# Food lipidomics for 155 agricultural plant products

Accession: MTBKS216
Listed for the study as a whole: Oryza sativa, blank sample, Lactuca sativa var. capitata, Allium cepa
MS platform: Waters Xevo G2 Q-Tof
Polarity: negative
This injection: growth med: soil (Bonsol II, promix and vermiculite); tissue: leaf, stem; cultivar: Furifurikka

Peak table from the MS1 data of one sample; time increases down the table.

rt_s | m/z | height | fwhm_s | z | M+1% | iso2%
772 | 169.8738 | 1.8e2 | 3 | - | - | -
772 | 673.4684 | 5.9e2 | 2 | - | - | -
773 | 791.4155 | 1.7e2 | 2 | - | - | -
773 | 106.0421 | 2.5e2 | 2 | - | - | -
774 | 106.0372 | 2.2e2 | 3 | - | - | -
774 | 146.9626 | 2.0e2 | 4 | - | - | -
774 | 130.9663 | 3.2e2 | 2 | - | - | -
774 | 182.9171 | 1.9e2 | 1 | - | - | -
775 | 160.8434 | 4.7e2 | 4 | - | - | -
775 | 132.8649 | 2.4e2 | 2 | - | - | -
775 | 107.0243 | 2.0e2 | 2 | - | - | -
775 | 188.9711 | 1.8e2 | 1 | - | - | -
775 | 134.8627 | 2.0e2 | 3 | - | - | -
775 | 134.0354 | 1.6e2 | 3 | - | - | -
776 | 144.8804 | 3.1e2 | 5 | - | - | -
776 | 160.8351 | 2.8e2 | 2 | - | - | -
776 | 188.9752 | 2.0e2 | 2 | - | - | -
776 | 673.4727 | 2.1e2 | 5 | - | - | -
777 | 304.9147 | 4.8e2 | 3 | - | - | -
777 | 320.7137 | 2.8e2 | 6 | - | - | -
777 | 106.0427 | 1.7e2 | 3 | - | - | -
778 | 130.9651 | 2.9e2 | 1 | - | - | -
778 | 122.0353 | 3.9e2 | 2 | - | - | -
778 | 130.0434 | 1.6e2 | 4 | - | - | -
779 | 160.8426 | 3.3e2 | 3 | - | - | -
779 | 180.9252 | 3.2e2 | 6 | - | - | -
779 | 134.8634 | 2.5e2 | 3 | - | - | -
779 | 124.0481 | 1.8e2 | 2 | - | - | -
779 | 169.8786 | 1.6e2 | 2 | - | - | -
779 | 672.4641 | 5.9e2 | 3 | - | - | -
780 | 132.8694 | 4.4e2 | 2 | - | - | -
780 | 696.4645 | 4.2e2 | 2 | - | - | -
780 | 669.4537 | 3.7e2 | 5 | - | - | -
780 | 123.0547 | 2.1e2 | 3 | - | - | -
780 | 210.9486 | 1.7e2 | 2 | - | - | -
780 | 182.8347 | 2.2e2 | 1 | - | - | -
780 | 695.4743 | 7.0e2 | 2 | - | - | -
780 | 146.9631 | 5.7e2 | 2 | - | - | -
781 | 182.9221 | 2.6e2 | 3 | - | - | -
781 | 304.9127 | 4.8e2 | 1 | - | - | -
781 | 142.8810 | 2.5e2 | 3 | - | - | -
781 | 672.4737 | 3.1e2 | 1 | - | - | -
782 | 170.8702 | 4.1e2 | 1 | - | - | -
782 | 160.8389 | 2.8e2 | 4 | - | - | -
782 | 106.0395 | 1.8e2 | 3 | - | - | -
783 | 693.4428 | 5.0e2 | 4 | - | - | -
783 | 693.4578 | 4.4e2 | 4 | - | - | -
783 | 320.7156 | 4.1e2 | 4 | - | - | -
783 | 697.4750 | 2.4e2 | 5 | - | - | -
783 | 164.9253 | 1.7e2 | 3 | - | - | -
783 | 132.8673 | 3.2e2 | 2 | - | - | -
783 | 187.8596 | 2.4e2 | 3 | - | - | -
784 | 107.0237 | 2.3e2 | 2 | - | - | -
784 | 148.0478 | 1.6e2 | 2 | - | - | -
784 | 162.8382 | 4.1e2 | 4 | - | - | -
784 | 182.8360 | 2.1e2 | 4 | - | - | -
784 | 102.9465 | 1.7e2 | 1 | - | - | -
785 | 320.7110 | 3.8e2 | 1 | - | - | -
785 | 187.8635 | 1.9e2 | 4 | - | - | -
785 | 144.8827 | 1.8e2 | 1 | - | - | -
785 | 124.0539 | 2.3e2 | 2 | - | - | -
786 | 669.4424 | 2.3e2 | 2 | - | - | -
786 | 694.4623 | 3.9e2 | 1 | - | - | -
786 | 102.9523 | 1.8e2 | 2 | - | - | -
787 | 322.7110 | 3.0e2 | 2 | - | - | -
787 | 697.4911 | 2.7e2 | 3 | - | - | -
787 | 182.9218 | 3.1e2 | 4 | - | - | -
787 | 304.9087 | 3.1e2 | 1 | - | - | -
788 | 134.8645 | 3.7e2 | 3 | - | - | -
788 | 146.9565 | 2.2e2 | 1 | - | - | -
788 | 693.4464 | 4.7e2 | 1 | - | - | -
788 | 137.0120 | 1.7e2 | 4 | - | - | -
788 | 142.8813 | 1.7e2 | 3 | - | - | -
789 | 182.9193 | 4.2e2 | 4 | - | - | -
789 | 162.8404 | 2.6e2 | 2 | - | - | -
789 | 136.8647 | 1.7e2 | 2 | - | - | -
789 | 134.8677 | 5.2e2 | 1 | - | - | -
789 | 160.8431 | 3.7e2 | 8 | - | - | -
790 | 252.9985 | 1.6e2 | 1 | - | - | -
790 | 322.7151 | 3.5e2 | 1 | - | - | -
790 | 189.8564 | 2.2e2 | 2 | - | - | -
791 | 203.9412 | 1.8e2 | 2 | - | - | -
791 | 276.7408 | 1.7e2 | 2 | - | - | -
792 | 695.4556 | 4.0e2 | 2 | - | - | -
792 | 180.8412 | 7.1e2 | 3 | - | - | -
792 | 694.4546 | 1.7e2 | 3 | - | - | -
792 | 228.9808 | 1.7e2 | 3 | - | - | -
793 | 671.4674 | 3.7e2 | 4 | - | - | -
793 | 166.9015 | 3.6e2 | 1 | - | - | -
793 | 162.8433 | 3.5e2 | 3 | - | - | -
793 | 203.9444 | 2.3e2 | 2 | - | - | -
793 | 696.4653 | 2.3e2 | 3 | - | - | -
793 | 184.9218 | 2.1e2 | 2 | - | - | -
793 | 136.8623 | 5.8e2 | 1 | - | - | -
793 | 160.8393 | 2.3e2 | 3 | - | - | -
793 | 206.9771 | 2.2e2 | 2 | - | - | -
794 | 695.4681 | 3.3e2 | 3 | - | - | -
794 | 210.8974 | 2.1e2 | 2 | - | - | -
794 | 276.7375 | 3.9e2 | 3 | - | - | -
794 | 174.9567 | 3.9e2 | 2 | - | - | -
794 | 137.0098 | 2.4e2 | 2 | - | - | -
795 | 141.8723 | 2.1e2 | 2 | - | - | -
795 | 132.8682 | 7.1e2 | 1 | - | - | -
795 | 256.9537 | 2.1e2 | 3 | - | - | -
795 | 203.9340 | 1.9e2 | 2 | - | - | -
795 | 136.0526 | 1.8e2 | 1 | - | - | -
795 | 162.8400 | 2.0e2 | 3 | - | - | -
795 | 234.7606 | 1.6e2 | 1 | - | - | -
796 | 123.0569 | 2.8e2 | 2 | - | - | -
796 | 187.8609 | 2.0e2 | 4 | - | - | -
796 | 203.9387 | 2.3e2 | 2 | - | - | -
797 | 205.9374 | 1.8e2 | 2 | - | - | -
798 | 180.8391 | 4.9e2 | 4 | - | - | -
798 | 184.9180 | 3.0e2 | 4 | - | - | -
798 | 210.8968 | 2.0e2 | 2 | - | - | -
799 | 230.7632 | 2.0e2 | 1 | - | - | -
799 | 109.0405 | 6.6e2 | 4 | - | - | -
799 | 210.9487 | 4.0e2 | 3 | - | - | -
799 | 232.7593 | 3.6e2 | 2 | - | - | -
799 | 180.8428 | 3.5e2 | 2 | - | - | -
799 | 205.9343 | 1.9e2 | 1 | - | - | -
800 | 234.7603 | 3.9e2 | 2 | - | - | -
800 | 146.9634 | 1.6e2 | 2 | - | - | -
800 | 168.9061 | 2.3e2 | 1 | - | - | -
800 | 162.8378 | 2.6e2 | 1 | - | - | -
800 | 671.4509 | 1.8e2 | 2 | - | - | -
801 | 230.7636 | 2.6e2 | 1 | - | - | -
801 | 228.9829 | 2.6e2 | 6 | - | - | -
801 | 318.7215 | 2.3e2 | 1 | - | - | -
801 | 166.9031 | 2.0e2 | 1 | - | - | -
801 | 232.7639 | 3.8e2 | 4 | - | - | -
801 | 142.8824 | 1.5e2 | 3 | - | - | -
802 | 178.9776 | 2.9e2 | 2 | - | - | -
802 | 205.9412 | 2.3e2 | 1 | - | - | -
802 | 276.7393 | 3.2e2 | 6 | - | - | -
802 | 136.8611 | 3.2e2 | 2 | - | - | -
802 | 106.0408 | 2.6e2 | 2 | - | - | -
803 | 322.7155 | 2.4e2 | 7 | - | - | -
803 | 278.7372 | 1.8e2 | 2 | - | - | -
803 | 210.9457 | 4.1e2 | 2 | - | - | -
803 | 695.4581 | 4.1e2 | 2 | - | - | -
803 | 106.0377 | 2.9e2 | 1 | - | - | -
803 | 274.7419 | 1.7e2 | 5 | - | - | -
804 | 203.9371 | 3.1e2 | 2 | - | - | -
804 | 137.0061 | 1.7e2 | 2 | - | - | -
805 | 180.8443 | 2.6e2 | 2 | - | - | -
805 | 160.8428 | 2.0e2 | 5 | - | - | -
805 | 232.7682 | 3.6e2 | 1 | - | - | -
805 | 187.8580 | 1.6e2 | 2 | - | - | -
805 | 162.8420 | 3.1e2 | 2 | - | - | -
806 | 230.9760 | 2.7e2 | 1 | - | - | -
806 | 180.8381 | 4.2e2 | 3 | - | - | -
806 | 144.8815 | 2.4e2 | 2 | - | - | -
807 | 109.0403 | 6.9e2 | 6 | - | - | -
807 | 178.9799 | 1.7e2 | 3 | - | - | -
807 | 223.7966 | 1.7e2 | 2 | - | - | -
807 | 162.8338 | 2.6e2 | 2 | - | - | -
807 | 206.9759 | 1.7e2 | 3 | - | - | -
808 | 252.9956 | 4.8e2 | 2 | - | - | -
808 | 137.0114 | 1.6e2 | 3 | - | - | -
808 | 276.7406 | 2.8e2 | 6 | - | - | -
808 | 160.8407 | 2.3e2 | 5 | - | - | -
808 | 106.0399 | 2.2e2 | 4 | - | - | -
808 | 223.8055 | 1.6e2 | 2 | - | - | -
809 | 139.8946 | 1.9e2 | 2 | - | - | -
809 | 278.7381 | 3.2e2 | 3 | - | - | -
809 | 141.8679 | 2.5e2 | 2 | - | - | -
809 | 671.4685 | 2.1e2 | 2 | - | - | -
809 | 232.7653 | 4.8e2 | 4 | - | - | -
809 | 210.9464 | 4.2e2 | 4 | - | - | -
810 | 219.8453 | 2.3e2 | 2 | - | - | -
810 | 136.8625 | 2.8e2 | 4 | - | - | -
810 | 295.0486 | 2.1e2 | 2 | - | - | -
811 | 234.7629 | 2.4e2 | 2 | - | - | -
811 | 178.9771 | 1.8e2 | 4 | - | - | -
811 | 166.9086 | 2.9e2 | 3 | - | - | -
812 | 228.9815 | 2.5e2 | 4 | - | - | -
812 | 320.7125 | 1.8e2 | 3 | - | - | -
812 | 223.7984 | 3.8e2 | 1 | - | - | -
812 | 203.9372 | 2.6e2 | 2 | - | - | -
813 | 136.8664 | 6.4e2 | 1 | - | - | -
813 | 168.9024 | 3.0e2 | 4 | - | - | -
813 | 322.7140 | 2.8e2 | 3 | - | - | -
813 | 695.4547 | 2.7e2 | 1 | - | - | -
813 | 106.0412 | 2.2e2 | 2 | - | - | -
813 | 137.0138 | 2.5e2 | 1 | - | - | -
813 | 144.8820 | 1.8e2 | 2 | - | - | -
814 | 109.0431 | 6.4e2 | 3 | - | - | -
814 | 210.9472 | 6.2e2 | 6 | - | - | -
814 | 205.9416 | 1.6e2 | 2 | - | - | -
814 | 232.7622 | 3.1e2 | 3 | - | - | -
815 | 228.9749 | 1.6e2 | 2 | - | - | -
815 | 693.4451 | 2.4e2 | 7 | - | - | -
815 | 174.9543 | 2.6e2 | 2 | - | - | -
815 | 276.7410 | 4.0e2 | 2 | - | - | -
815 | 187.8577 | 2.9e2 | 3 | - | - | -
815 | 184.9166 | 2.4e2 | 2 | - | - | -
816 | 210.8995 | 2.5e2 | 2 | - | - | -
816 | 166.9082 | 1.8e2 | 1 | - | - | -
816 | 146.9379 | 1.8e2 | 3 | - | - | -
